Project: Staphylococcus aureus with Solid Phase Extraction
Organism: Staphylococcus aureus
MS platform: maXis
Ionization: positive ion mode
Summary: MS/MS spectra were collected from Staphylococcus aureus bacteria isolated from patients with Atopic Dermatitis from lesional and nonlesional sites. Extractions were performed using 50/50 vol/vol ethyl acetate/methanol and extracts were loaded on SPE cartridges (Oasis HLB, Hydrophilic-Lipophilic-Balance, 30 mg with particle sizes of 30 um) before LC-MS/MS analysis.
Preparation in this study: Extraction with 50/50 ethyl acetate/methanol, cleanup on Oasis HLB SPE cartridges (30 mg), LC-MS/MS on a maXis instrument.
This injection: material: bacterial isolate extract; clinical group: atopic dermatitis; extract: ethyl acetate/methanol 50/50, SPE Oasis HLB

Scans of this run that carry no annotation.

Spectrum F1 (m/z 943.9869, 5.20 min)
         m/z    rel. int.
     437.192           17
     462.280            7
     515.702            5
     530.850            5
     545.951           11
     553.095            7
     694.967            6
     922.059           11
     941.277            8
     943.996          100

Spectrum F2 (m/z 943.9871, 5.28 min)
         m/z    rel. int.
     263.158            8
     271.934            7
     536.715            5
     559.064            7
     573.310            9
     576.741            8
     663.605            6
     768.413            6
     928.985            5
     943.995          100

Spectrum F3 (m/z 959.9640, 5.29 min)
         m/z    rel. int.
     231.062           32
     337.274           23
     361.178           22
     368.983           35
     692.854           30
     831.022           40
     859.122           28
     901.979           45
     936.038           23
     957.997          100

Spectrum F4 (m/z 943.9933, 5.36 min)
         m/z    rel. int.
     440.781            5
     460.065            8
     491.793            6
     586.745            5
     750.817            7
     787.392            5
     788.943            6
     861.068           14
     905.826            7
     943.987          100

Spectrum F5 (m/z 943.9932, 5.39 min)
         m/z    rel. int.
     260.873            8
     287.098           10
     306.904            8
     338.199           12
     361.020            8
     495.213           11
     640.966            9
     665.933           11
     793.098           14
     943.995          100

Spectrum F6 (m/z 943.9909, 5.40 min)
         m/z    rel. int.
     231.270           10
     448.030           11
     479.813            9
     561.008           10
     575.760            7
     594.930            9
     731.031           11
     903.030            9
     941.051           10
     943.991          100

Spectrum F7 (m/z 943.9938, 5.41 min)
         m/z    rel. int.
     299.211           11
     323.037           13
     622.031            9
     632.954            9
     764.135            9
     829.165           16
     848.470            9
     863.928            4
     939.359           10
     944.003          100

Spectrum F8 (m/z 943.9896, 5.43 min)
         m/z    rel. int.
     265.030            6
     309.062            5
     323.168            8
     335.167            4
     380.236            2
     422.135           11
     478.176            5
     580.535            5
     742.337           11
     943.989          100

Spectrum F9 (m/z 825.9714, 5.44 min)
         m/z    rel. int.
     245.097            9
     245.894           15
     250.923            9
     307.981            9
     357.904           11
     487.915            9
     581.894           11
     651.093           10
     693.925           13
     825.969          100

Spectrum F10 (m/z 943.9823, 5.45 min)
         m/z    rel. int.
     243.038           45
     348.148           92
     466.785          100
     505.113           77
     538.133           53
     708.945           60
     785.030           57
     789.995           55
     845.026           42
     941.172           62

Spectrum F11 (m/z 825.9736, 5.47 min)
         m/z    rel. int.
     229.926           10
     259.134           12
     274.940           13
     337.907           12
     373.191           10
     693.937           10
     732.218           10
     766.322            9
     822.868           14
     825.963          100

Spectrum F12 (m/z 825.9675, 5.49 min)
         m/z    rel. int.
     192.073            8
     272.930            7
     281.935           12
     355.896            7
     418.905            6
     448.904            6
     469.923            7
     583.163            8
     693.955            8
     825.967          100

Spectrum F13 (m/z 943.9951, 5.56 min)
         m/z    rel. int.
     244.097           15
     416.020           10
     450.728            8
     490.173            9
     499.840            7
     521.212            7
     547.700            7
     620.888            7
     684.936            9
     943.994          100

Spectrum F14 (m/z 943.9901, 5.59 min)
         m/z    rel. int.
     227.097           11
     515.228            6
     532.207           12
     615.469           13
     623.074            6
     687.118            7
     695.144            7
     893.964           12
     941.497           10
     943.998          100

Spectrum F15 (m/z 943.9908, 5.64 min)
         m/z    rel. int.
     279.909           14
     327.133           10
     357.178           17
     365.000           16
     416.993           10
     605.160           10
     607.135           12
     696.836           12
     924.740           10
     943.999          100

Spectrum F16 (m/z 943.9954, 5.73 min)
         m/z    rel. int.
      87.039           15
     209.082           12
     300.810            9
     356.148            5
     387.909           10
     737.169            5
     746.508            6
     917.760            5
     922.011            7
     943.989          100

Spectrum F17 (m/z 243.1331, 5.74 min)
         m/z    rel. int.
     135.016            3
     197.008           10
     231.081           12
     243.135          100

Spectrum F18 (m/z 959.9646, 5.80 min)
         m/z    rel. int.
     248.082           21
     268.817           18
     269.151           16
     319.935           15
     397.158           19
     456.929           13
     495.736           13
     885.073           12
     940.064           12
     959.971          100

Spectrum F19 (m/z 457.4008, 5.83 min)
         m/z    rel. int.
     107.956            9
     116.070           26
     256.864            8
     286.840            7
     306.153           12
     373.120            8
     379.817           10
     389.884           11
     398.323            7
     457.402          100

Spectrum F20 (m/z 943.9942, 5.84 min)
         m/z    rel. int.
     293.179           10
     313.893           12
     321.219           12
     395.977           13
     437.168            8
     570.048            9
     593.117           10
     768.481            8
     924.059           14
     943.980          100

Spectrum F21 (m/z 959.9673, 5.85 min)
         m/z    rel. int.
     181.004            9
     238.950           12
     286.102           10
     293.194           10
     368.842           12
     825.979           21
     826.946           10
     827.972           10
     957.994           27
     959.964          100

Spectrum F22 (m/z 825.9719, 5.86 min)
         m/z    rel. int.
     155.000           10
     272.924           11
     280.225           15
     358.897           14
     419.926           10
     469.918           20
     574.713           14
     693.937           18
     695.934           19
     825.961          100

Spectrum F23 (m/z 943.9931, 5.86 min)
         m/z    rel. int.
     479.034            4
     539.873           10
     615.001           11
     744.963            4
     797.317            6
     845.044            8
     896.247            4
     903.900            7
     940.477            6
     944.000          100

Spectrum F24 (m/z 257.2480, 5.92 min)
         m/z    rel. int.
      87.038          100
      89.052           62
     208.004           59
     230.242          100

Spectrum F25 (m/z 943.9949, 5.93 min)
         m/z    rel. int.
     417.510            5
     469.156            6
     564.038           10
     716.410            8
     726.006            8
     731.342            8
     760.981            9
     844.398           11
     925.925            5
     943.981          100

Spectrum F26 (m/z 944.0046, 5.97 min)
         m/z    rel. int.
     176.030           17
     187.142           12
     232.834           10
     376.245            9
     457.913           14
     523.458            6
     558.746            9
     815.890            8
     870.625            4
     943.991          100

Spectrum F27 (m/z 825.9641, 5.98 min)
         m/z    rel. int.
     183.099           21
     188.961           13
     263.898           19
     286.232           14
     378.904           18
     432.954           17
     449.916           14
     483.941           16
     581.940           24
     825.963          100

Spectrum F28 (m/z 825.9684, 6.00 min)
         m/z    rel. int.
     183.047           16
     331.873           11
     357.906           13
     389.876           11
     445.915           12
     503.020           11
     511.860           13
     531.938           15
     693.967           13
     825.967          100

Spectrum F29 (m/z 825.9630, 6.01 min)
         m/z    rel. int.
     247.890           14
     261.928           14
     262.923           18
     337.906           29
     387.172           15
     581.939           43
     657.953           17
     693.959           20
     822.971           17
     825.972          100

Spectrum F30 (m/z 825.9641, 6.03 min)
         m/z    rel. int.
     256.904           13
     266.875           14
     288.970           16
     449.936           27
     460.754           15
     541.342           13
     653.150           13
     693.967           17
     790.025           13
     825.971          100

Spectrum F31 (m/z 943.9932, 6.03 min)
         m/z    rel. int.
     400.796           14
     511.019           15
     598.346           11
     680.888           27
     795.801            8
     810.845           10
     852.862            9
     858.948           11
     870.778            8
     943.989          100

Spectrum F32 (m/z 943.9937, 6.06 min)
         m/z    rel. int.
     352.827            9
     378.975           11
     434.985           14
     523.098            9
     679.850           10
     685.037           15
     856.029           11
     858.716           11
     923.313            9
     943.996          100

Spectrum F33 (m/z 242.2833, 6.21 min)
         m/z    rel. int.
     242.251           38
     242.282          100

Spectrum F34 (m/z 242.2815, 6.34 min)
         m/z    rel. int.
     189.156          100

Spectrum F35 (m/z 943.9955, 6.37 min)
         m/z    rel. int.
     133.080           13
     276.840            7
     462.729           16
     551.822            8
     744.031           14
     753.956            9
     760.922           10
     801.396            7
     911.973           10
     943.990          100

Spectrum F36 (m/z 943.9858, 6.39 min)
         m/z    rel. int.
     402.859           10
     643.994           11
     666.241           13
     696.937           12
     771.399            9
     795.521            4
     943.992          100

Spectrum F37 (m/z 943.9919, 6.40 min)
         m/z    rel. int.
     198.972            8
     442.941           10
     485.891            8
     614.185            5
     697.064            8
     735.041            6
     767.463           11
     772.965            6
     941.026            4
     943.997          100

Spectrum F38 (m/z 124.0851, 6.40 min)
         m/z    rel. int.
     123.052           17
     124.054           13
     124.085          100
     124.110           22

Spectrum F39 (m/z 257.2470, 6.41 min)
         m/z    rel. int.
      89.059           82
     124.067           20
     149.043           90
     191.168          100

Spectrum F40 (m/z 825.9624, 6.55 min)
         m/z    rel. int.
     176.043           12
     250.931           13
     251.022           17
     252.926           12
     263.916           15
     266.883           11
     274.954           15
     486.746           13
     519.634           15
     825.968          100

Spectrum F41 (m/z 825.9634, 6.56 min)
         m/z    rel. int.
     139.111           26
     256.961           26
     263.876           23
     266.874           23
     293.879           23
     299.936           28
     337.903           27
     695.900           21
     776.853           21
     825.967          100

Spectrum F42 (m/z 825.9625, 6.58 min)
         m/z    rel. int.
     198.974            9
     229.927           12
     245.896           10
     247.882            9
     260.024            8
     293.901           10
     552.498           10
     573.074            8
     644.025            9
     825.969          100

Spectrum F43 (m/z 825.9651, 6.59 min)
         m/z    rel. int.
     228.910           16
     229.125           20
     245.889           15
     250.916           18
     370.944           15
     419.917           15
     581.935           14
     712.945           15
     823.028           14
     825.955          100

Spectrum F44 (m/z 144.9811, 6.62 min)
         m/z    rel. int.
     121.966           82
     144.982          100

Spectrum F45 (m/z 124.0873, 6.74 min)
         m/z    rel. int.
     123.961           24
     124.084          100
     124.225           12

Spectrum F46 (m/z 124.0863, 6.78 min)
         m/z    rel. int.
     108.954           17
     124.088          100

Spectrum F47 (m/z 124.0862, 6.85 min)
         m/z    rel. int.
     115.961            7
     124.087          100

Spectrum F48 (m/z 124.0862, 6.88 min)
         m/z    rel. int.
     113.961           17
     124.088          100

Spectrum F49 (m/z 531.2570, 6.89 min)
         m/z    rel. int.
     258.936           11
     319.061            7
     319.106           10
     320.104            7
     363.295            8
     426.229            6
     442.926           15
     487.306           20
     515.222            8
     531.256          100

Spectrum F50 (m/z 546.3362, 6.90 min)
         m/z    rel. int.
     263.047           51
     319.118           29
     375.171          100
     376.177           20
     431.230           44
     432.245           17
     487.299           99
     488.299           28
     489.304           15
     509.280           21

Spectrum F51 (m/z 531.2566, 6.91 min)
         m/z    rel. int.
     200.938            6
     258.107            9
     263.042            5
     319.110            6
     336.128            5
     375.160            6
     376.170           10
     487.291            9
     516.232            4
     531.262          100

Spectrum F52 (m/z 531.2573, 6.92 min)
         m/z    rel. int.
     230.143           12
     263.051           20
     319.105           24
     375.181           14
     434.798           18
     444.880           11
     505.305           15
     515.214           11
     515.261           10
     531.257          100

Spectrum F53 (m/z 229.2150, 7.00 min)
         m/z    rel. int.
      89.061           10
      95.087            6
     101.061           16
     103.072           13
     131.107            8
     173.146            8
     191.182            7
     211.201            8
     229.212          100

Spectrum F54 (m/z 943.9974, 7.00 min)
         m/z    rel. int.
     179.108           12
     413.137            8
     572.326            6
     612.440            9
     693.266            6
     712.113            7
     748.938            8
     767.502           12
     839.005           11
     943.997          100

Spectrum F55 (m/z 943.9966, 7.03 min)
         m/z    rel. int.
     256.809           16
     302.779           17
     370.872           16
     490.274           18
     503.289           12
     508.305           16
     551.237           15
     565.213           18
     941.407           21
     944.009          100

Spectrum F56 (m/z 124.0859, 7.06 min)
         m/z    rel. int.
     123.091           13
     123.963           18
     124.040           17
     124.087          100
     124.120            2

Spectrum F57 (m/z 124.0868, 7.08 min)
         m/z    rel. int.
     123.090           27
     123.971           14
     124.086          100

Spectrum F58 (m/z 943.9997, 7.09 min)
         m/z    rel. int.
     208.847            8
     341.124            9
     528.787           16
     608.990           10
     911.462            7
     942.378            7
     943.987          100

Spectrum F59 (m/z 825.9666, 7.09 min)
         m/z    rel. int.
      87.044          100
     232.929           73
     247.885           60
     308.204           47
     337.898           67
     353.945           91
     411.060           51
     428.935           61
     554.995           48
     767.485           68

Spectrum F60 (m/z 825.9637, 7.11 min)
         m/z    rel. int.
     177.003           14
     226.917           15
     245.896           13
     263.905           14
     266.881           14
     268.883           13
     335.914           14
     378.903           15
     823.540           15
     825.958          100

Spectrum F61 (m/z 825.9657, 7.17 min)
         m/z    rel. int.
     171.954           29
     261.908           41
     299.006           30
     308.960           20
     335.905           25
     386.954           24
     471.913           26
     529.918           24
     767.485           32
     825.963          100

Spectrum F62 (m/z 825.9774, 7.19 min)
         m/z    rel. int.
      87.043           29
     321.926           32
     353.261           37
     354.896           35
     386.215           29
     497.277          100
     498.277           54
     565.932           30
     693.954           48
     767.463           29

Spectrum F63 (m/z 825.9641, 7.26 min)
         m/z    rel. int.
     176.032           16
     229.134           15
     266.878           13
     280.931           12
     358.896           13
     359.885           16
     375.967           12
     695.976           19
     767.474           15
     825.963          100

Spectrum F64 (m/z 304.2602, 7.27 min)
         m/z    rel. int.
     146.056            7
     304.258          100

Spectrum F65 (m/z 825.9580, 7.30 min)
         m/z    rel. int.
     232.922           15
     245.880           19
     254.885           15
     294.796           18
     427.911           20
     472.212           15
     693.967           19
     742.239           13
     822.017           18
     825.963          100

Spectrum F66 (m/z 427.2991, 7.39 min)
         m/z    rel. int.
     226.150           11
     261.108           15
     288.833           19
     288.922            8
     358.794            5
     381.239           10
     406.335           14
     427.305          100

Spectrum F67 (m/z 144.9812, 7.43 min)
         m/z    rel. int.
      85.042           35
     121.965          100
     123.963           22
     144.979           56

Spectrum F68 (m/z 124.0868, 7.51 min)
         m/z    rel. int.
     123.117            5
     123.968           11
     124.042            5
     124.085          100

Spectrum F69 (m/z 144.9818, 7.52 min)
         m/z    rel. int.
     103.955           10
     121.942            3
     121.966          100
     134.946            9
     144.981           86

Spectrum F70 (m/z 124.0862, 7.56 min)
         m/z    rel. int.
     105.956            5
     124.086          100

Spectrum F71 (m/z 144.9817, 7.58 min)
         m/z    rel. int.
     103.947           15
     113.057            7
     119.975           12
     121.965           51
     127.038           10
     131.936            8
     131.948           10
     131.967           15
     144.980          100

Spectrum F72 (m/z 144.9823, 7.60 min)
         m/z    rel. int.
      98.107            9
     121.967           80
     144.980          100

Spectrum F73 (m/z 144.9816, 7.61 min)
         m/z    rel. int.
      89.059           16
     103.954            8
     116.969           11
     121.935            3
     121.966           84
     122.962           11
     131.956           11
     144.980          100

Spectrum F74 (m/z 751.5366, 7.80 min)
         m/z    rel. int.
      97.100            9
     299.258           14
     300.260            7
     523.454            6
     565.515            6
     566.499            5
     579.534          100
     580.538           32
     650.948            8
     716.986            7

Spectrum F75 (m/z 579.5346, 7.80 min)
         m/z    rel. int.
      95.082           13
     125.131           24
     207.192           13
     207.218           29
     213.024           11
     218.923           17
     225.070           20
     330.204           25
     373.906           16
     579.531          100

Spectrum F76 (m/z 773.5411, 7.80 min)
         m/z    rel. int.
     195.001           95
     281.288           14
     325.851           11
     376.741           12
     475.238            9
     581.579            9
     668.987           16
     717.396           11
     730.941           10
     773.534          100

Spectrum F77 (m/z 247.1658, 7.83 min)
         m/z    rel. int.
     107.964            9
     120.088           14
     124.085          100
     166.129           11
     166.983            7
     189.049            8
     189.115            5
     190.001           12
     203.116           11
     231.140           11

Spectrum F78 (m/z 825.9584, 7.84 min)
         m/z    rel. int.
     184.890           61
     198.972           52
     203.133           87
     247.932           62
     337.910           61
     353.122           59
     355.914          100
     414.915           51
     451.204           52
     583.929           63

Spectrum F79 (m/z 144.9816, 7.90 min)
         m/z    rel. int.
     104.032            3
     121.966          100
     131.958           23
     144.983           61

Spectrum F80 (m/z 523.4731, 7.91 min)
         m/z    rel. int.
     165.162           12
     434.760           10
     483.244           10
     521.291           11
     523.470          100

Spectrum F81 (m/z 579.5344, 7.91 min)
         m/z    rel. int.
     151.147           16
     327.162           14
     579.542          100

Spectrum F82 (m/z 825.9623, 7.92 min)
         m/z    rel. int.
     245.888           12
     266.881           31
     282.909           21
     347.935           18
     581.891           13
     634.870           13
     659.975           16
     802.221           15
     824.430           17
     825.964          100

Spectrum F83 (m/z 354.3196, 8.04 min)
         m/z    rel. int.
      97.011           19
      99.062           25
     166.869           20
     226.945           28
     231.146           24
     313.296           22
     318.771           22
     331.304           96
     332.314           22
     354.318          100

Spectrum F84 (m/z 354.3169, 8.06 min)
         m/z    rel. int.
     147.048           12
     205.161           16
     254.278           13
     295.270           12
     313.297           25
     314.117           14
     331.256           24
     331.303          100
     332.304           38
     354.320           83

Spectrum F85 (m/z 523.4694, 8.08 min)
         m/z    rel. int.
      96.093           18
     193.066           19
     207.141           19
     225.232           15
     388.893           14
     398.257           11
     449.210            6
     486.280           10
     521.393           16
     523.470          100

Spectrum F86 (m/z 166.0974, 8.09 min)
         m/z    rel. int.
     123.091            8
     166.097          100

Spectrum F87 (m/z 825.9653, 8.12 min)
         m/z    rel. int.
     226.954           11
     252.121           13
     265.907           14
     343.164           17
     449.883           14
     555.912           13
     562.923           11
     638.029           12
     711.956           12
     825.967          100

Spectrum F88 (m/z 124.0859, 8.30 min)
         m/z    rel. int.
     123.089            2
     123.962            5
     124.087          100

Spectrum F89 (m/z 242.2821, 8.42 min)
         m/z    rel. int.
     226.180           17
     242.283          100

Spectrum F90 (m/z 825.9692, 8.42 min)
         m/z    rel. int.
     232.877           24
     247.870           18
     265.901           21
     275.892           20
     329.167           24
     338.904           19
     439.219           17
     561.925           17
     823.544           22
     825.966          100

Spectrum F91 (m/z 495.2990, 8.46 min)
         m/z    rel. int.
     162.901           18
     180.099           21
     272.947            9
     353.264           22
     356.176           19
     407.794           16
     492.551            9
     493.235            8
     495.302          100

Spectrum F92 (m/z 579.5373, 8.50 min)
         m/z    rel. int.
      95.084           22
     215.160           15
     279.125           10
     296.266            3
     306.772           12
     337.316           16
     406.338           14
     579.530          100

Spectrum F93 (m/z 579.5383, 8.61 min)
         m/z    rel. int.
     125.136           12
     162.906           16
     207.206           15
     263.279           22
     314.306           11
     442.968           14
     536.963           18
     541.080           10
     577.522           16
     579.544          100

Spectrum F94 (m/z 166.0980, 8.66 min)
         m/z    rel. int.
     124.066           18
     166.094          100

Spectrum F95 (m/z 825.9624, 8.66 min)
         m/z    rel. int.
     227.030           22
     245.893           54
     279.190           22
     316.908           29
     349.129           30
     357.908           25
     376.915           23
     556.839           22
     581.918           27
     825.967          100

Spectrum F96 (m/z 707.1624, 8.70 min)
         m/z    rel. int.
      87.029           19
      87.042           20
     191.129           16
     235.181           16
     255.152           18
     300.065           12
     301.066           18
     444.305           13
     537.483           16
     707.172          100

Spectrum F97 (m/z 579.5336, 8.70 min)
         m/z    rel. int.
      95.085           27
     181.183           19
     239.067           13
     242.839           13
     259.750           17
     313.167           17
     457.217           25
     561.499           15
     577.303           16
     579.526          100

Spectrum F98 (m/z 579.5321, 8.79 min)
         m/z    rel. int.
     140.067          100
     253.175           73
     279.125           76
     282.274           70
     319.213           82
     329.322           58
     353.265           59
     416.958           94
     536.857           86
     545.481           64

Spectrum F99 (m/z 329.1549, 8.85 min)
         m/z    rel. int.
     175.092           54
     180.044          100
     214.065           84
     327.149           43
     327.181           73

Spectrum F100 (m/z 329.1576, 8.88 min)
         m/z    rel. int.
      99.064           37
     162.880           19
     170.128           18
     179.091           16
     256.085           16
     283.161           17
     329.158          100
